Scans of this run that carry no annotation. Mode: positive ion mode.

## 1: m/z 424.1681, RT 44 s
mz	norm. int.
70.0630	999
82.0630	922
161.0675	838
158.0663	770
110.0568	724
69.0327	649
96.0418	648
81.0450	627
136.0373	605
53.0374	579
131.0609	555
116.0481	553
148.0407	517
323.8028	505
65.0374	493
56.0251	491
80.0352	471
138.0511	467
146.0710	457
135.0562	443
174.0645	432
175.0472	432
84.0406	429
131.0724	428
109.0394	423
55.0366	415
147.0505	403
93.0453	386

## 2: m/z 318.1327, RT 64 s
mz	norm. int.
77.0168	999
65.0208	976
115.0222	768
91.0299	381
128.0278	362
141.0312	326
53.0237	310
94.0411	280
152.0196	208
93.0307	190
55.0019	169
142.0310	163
127.0157	163
154.0296	155
54.0312	155
67.0354	147
117.0242	145
66.0273	138
51.0081	131
129.0338	126
81.0133	125
103.0238	117
139.0184	109
78.0149	97
167.0296	90
196.0226	86
58.0141	79
138.9665	79

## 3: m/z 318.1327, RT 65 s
mz	norm. int.
65.0516	999
91.0724	530
141.0970	478
115.0757	457
128.0867	310
55.0306	282
77.0539	268
94.0815	224
81.0496	214
92.0743	185
67.0687	159
199.1299	154
54.0556	122
170.1283	117
165.1019	116
110.0773	115
127.0779	113
168.1129	108
66.0556	106
93.0758	96
130.0913	96
153.0953	89
56.0305	88
163.0891	84
167.1029	83
51.0317	81
222.1324	78
192.1155	75

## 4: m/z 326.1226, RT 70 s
mz	norm. int.
65.0302	999
67.0095	864
92.0383	385
77.0290	352
68.0090	271
136.0223	247
57.0266	235
94.0516	216
106.0515	210
67.0314	187
107.0246	162
55.0112	160
176.0473	160
80.0419	157
117.0445	155
53.0316	154
110.0436	150
104.0365	136
93.0247	132
51.0172	128
54.0394	128
78.0309	126
81.0232	124
91.0390	121
116.0426	115
128.0466	114
122.0463	110
93.0385	108

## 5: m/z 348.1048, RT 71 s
mz	norm. int.
107.0351	999
63.0174	819
65.0299	582
174.0611	545
121.0613	522
137.0292	488
174.0024	479
114.0098	417
244.0571	372
141.0539	363
141.0396	361
279.0468	361
118.0356	287
152.0180	283
193.0503	258
128.0281	245
146.0831	234
209.0595	224
116.0352	174
92.0406	170
249.0897	149
186.0482	134
157.0485	61
56.9587	50

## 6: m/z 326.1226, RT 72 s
mz	norm. int.
67.0090	999
91.0409	516
65.0316	457
94.0567	317
57.0264	252
133.0606	233
110.0460	232
108.0368	213
77.0267	204
67.0454	203
118.0486	200
121.0489	188
80.9339	187
90.0374	166
133.0351	159
92.0398	157
130.0482	149
117.0444	148
120.0277	147
81.0242	147
223.0533	145
177.0552	145
55.0116	137
142.0457	122
113.0267	120
152.0435	119
93.0215	119
131.0568	115

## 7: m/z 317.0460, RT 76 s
mz	norm. int.
107.0006	999
53.0244	722
81.0112	710
55.0034	506
53.0037	300
65.0219	272
90.9937	149
108.0031	136
134.9882	121
79.0149	103
63.0060	99
162.9732	81
51.0089	61
136.9844	60
78.9972	58
82.0158	54
66.0252	43
93.0094	39
52.0133	32
136.9968	32
127.0132	25
107.9862	24
106.0028	22
108.9981	20

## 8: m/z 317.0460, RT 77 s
mz	norm. int.
55.0018	999
106.9988	786
81.0110	736
53.0243	671
65.0225	158
106.9816	135
134.9852	114
90.9905	110
53.0056	104
79.0112	72
82.0105	60
162.9730	58
297.7831	56
108.9981	46
115.0231	46
261.7460	45
66.0209	45
137.9804	43
57.9593	42
94.0398	39
91.0341	37
137.0032	35
93.0062	34
167.0275	29
187.9998	29
78.9935	28
128.0245	24
56.0075	23

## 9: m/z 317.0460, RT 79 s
mz	norm. int.
53.0377	999
107.0280	839
55.0169	717
81.0321	654
65.0375	447
107.0115	426
53.0182	256
91.0166	147
93.0324	141
115.0526	105
51.0224	102
109.0249	96
83.9655	96
167.0734	95
102.0916	91
135.0219	87
163.0161	87
69.0344	87
91.0524	86
154.0665	85
92.0517	81
108.0295	78
82.0354	78
94.0636	74
93.0185	74
117.0686	73
139.0561	70
142.0613	67

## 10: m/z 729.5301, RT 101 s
mz	norm. int.
185.0566	999
229.0654	918
251.0746	729
145.0417	667
211.0615	602
171.0467	383
169.0327	373
95.0463	370
183.0413	370
293.1048	334
311.1116	334
143.0264	320
83.0516	316
170.0378	276
197.0501	269
237.0665	268
203.0604	268
223.0576	267
159.0521	231
121.0512	230
105.0255	219
133.0460	208
253.0896	207
199.0653	204
225.0732	188
157.0354	187
269.0814	182
147.0564	181

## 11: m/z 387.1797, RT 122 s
mz	norm. int.
105.0577	999
77.0303	457
79.0454	358
103.0426	174
91.0434	116
106.0611	69
93.0590	69
51.0186	59
55.0119	47
104.0426	37
80.0469	35
55.0493	32
119.0344	30
94.0634	28
69.0262	27
81.0596	26
299.1241	25
173.0835	24
57.0267	23
78.0385	21
69.0639	20

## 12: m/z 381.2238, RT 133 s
mz	norm. int.
55.0307	999
67.0259	880
217.9719	439
69.0405	337
213.0127	324
95.0455	264
77.0038	235
105.9832	232
111.0192	161
83.0129	148
57.0463	130
312.0029	101
141.0077	87
69.0557	61
145.0247	53
353.0538	39
155.0222	25

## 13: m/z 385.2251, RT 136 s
mz	norm. int.
152.0612	999
254.0947	899
180.0796	394
153.0652	350
196.0722	164
168.0787	164
255.0998	145
256.1099	129
230.0951	127
282.1128	125
228.0966	124
180.0579	119
167.0680	109
103.0507	105
105.0680	101
267.1082	94
266.0934	89
241.0805	85
271.1112	82
325.1580	79
224.0346	79
102.0564	78
258.1096	77
154.0665	75
203.0809	75
339.1783	74
93.0519	72
178.0717	72

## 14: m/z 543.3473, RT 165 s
mz	norm. int.
69.0726	999
198.1215	893
341.1980	766
174.1244	611
259.1209	535
514.3104	448
233.1079	445
170.1000	441
235.1189	439
158.0928	428
358.2316	403
199.1340	402
200.1347	387
344.2103	371
70.0643	367
528.3337	331
356.2188	325
192.0732	306
206.0725	303
339.1732	291
500.3662	274
372.2563	272
157.0849	260
499.2841	258
88.0732	252
73.0239	223
184.1113	221
172.0970	199

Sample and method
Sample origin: Antarctic bacteria
Acquired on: Agilent QTOF
Preparation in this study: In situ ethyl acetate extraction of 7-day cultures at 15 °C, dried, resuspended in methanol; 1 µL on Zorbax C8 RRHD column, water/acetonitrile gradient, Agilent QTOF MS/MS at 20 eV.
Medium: CGA
Title: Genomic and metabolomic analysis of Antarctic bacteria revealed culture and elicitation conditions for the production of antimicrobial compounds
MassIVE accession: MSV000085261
